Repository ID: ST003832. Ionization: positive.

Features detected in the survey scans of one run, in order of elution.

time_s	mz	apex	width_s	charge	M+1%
187	414.141	1.4e5	24	-	-
187	147.984	1.3e5	24	-	-
187	421.161	1.0e5	7	-	-
187	712.963	9.8e4	15	-	-
187	386.073	8.4e4	18	-	-
187	200.055	7.8e4	21	-	-
187	306.081	7.4e4	24	-	-
189	422.157	4.1e5	10	-	-
189	380.134	3.7e5	10	-	-
189	364.104	3.4e5	13	-	-
189	423.141	3.3e5	12	-	-
189	255.033	3.1e5	28	-	-
189	628.168	2.9e5	13	-	-
189	294.099	2.9e5	10	-	-
189	412.126	2.5e5	13	-	-
189	435.054	2.2e5	21	-	-
189	350.124	2.2e5	10	-	-
189	541.216	2.1e5	43	-	-
189	657.179	2.0e5	30	-	-
189	567.134	2.0e5	28	-	-
189	345.097	1.9e5	12	-	-
189	587.141	1.6e5	6	-	-
189	386.086	1.6e5	10	-	-
189	562.427	1.4e5	6	-	-
189	627.172	1.4e5	15	-	-
189	434.057	1.3e5	13	-	-
189	660.196	1.3e5	13	-	-
189	465.152	1.1e5	25	-	-
189	202.090	1.0e5	28	-	-
189	486.089	9.9e4	22	-	-
189	422.145	8.8e4	16	-	-
189	412.161	8.6e4	7	-	-
189	363.107	8.3e4	10	-	-
189	216.087	8.0e4	64	-	-
189	350.037	7.2e4	9	-	-
189	417.082	6.6e4	12	-	-
190	483.167	4.2e5	10	-	-
190	271.064	3.4e5	27	-	-
190	588.138	1.8e5	9	-	-
190	540.154	1.5e5	18	-	-
190	231.067	1.4e5	12	-	-
190	600.175	1.3e5	18	-	-
190	347.054	1.3e5	16	-	-
190	276.076	1.2e5	12	-	-
190	398.146	1.1e5	16	-	-
190	187.041	1.1e5	28	-	-
190	352.121	9.4e4	12	-	-
190	384.119	6.1e4	9	-	-
192	133.049	3.6e5	18	-	-
192	366.155	2.6e5	9	-	-
192	157.170	2.5e5	58	-	-
192	330.084	2.3e5	9	-	-
192	277.015	2.1e5	30	-	-
192	342.134	2.0e5	21	-	-
192	249.077	1.8e5	12	-	-
192	137.071	1.4e5	31	-	-
192	481.194	1.2e5	13	-	-
192	74.096	1.2e5	162	-	-
192	159.046	1.1e5	13	-	-
192	347.144	1.1e5	24	-	-
192	454.099	1.1e5	37	-	-
192	172.153	1.0e5	138	-	-
192	177.057	9.1e4	16	-	-
192	447.130	8.6e4	9	-	-
192	633.124	8.5e4	13	-	-
192	212.165	7.5e4	19	-	-
193	311.073	5.2e5	28	-	-
193	275.087	3.4e5	25	-	-
193	396.130	1.9e5	9	-	-
193	201.056	1.2e5	21	-	-
193	368.099	1.0e5	33	-	-
193	187.108	9.7e4	28	-	-
193	535.110	7.5e4	19	-	-
193	151.060	7.4e4	9	-	-
195	512.159	2.4e5	15	-	-
195	185.100	9.1e4	7	-	-
195	186.040	7.3e4	13	-	-
195	333.140	6.8e4	13	-	-
196	395.146	3.1e5	21	-	-
196	222.097	2.7e5	22	-	-
196	358.079	1.8e5	16	-	-
196	149.071	1.5e5	22	-	-
196	232.081	1.3e5	43	-	-
196	409.126	1.3e5	25	-	-
196	142.050	9.9e4	28	-	-
196	90.091	8.6e4	118	-	-
196	164.092	8.0e4	22	-	-
196	163.075	6.4e4	24	-	-
198	359.075	5.3e5	18	-	-
198	202.071	4.1e5	24	-	-
198	458.094	2.7e5	31	-	-
198	146.118	1.6e5	22	-	-
198	457.098	1.4e5	19	-	-
198	318.087	1.3e5	22	-	-
198	371.124	1.3e5	13	-	-
198	207.074	1.1e5	22	-	-
198	312.077	9.2e4	15	-	-
198	372.130	9.0e4	16	-	-
198	394.150	9.0e4	12	-	-
198	259.062	8.8e4	19	-	-
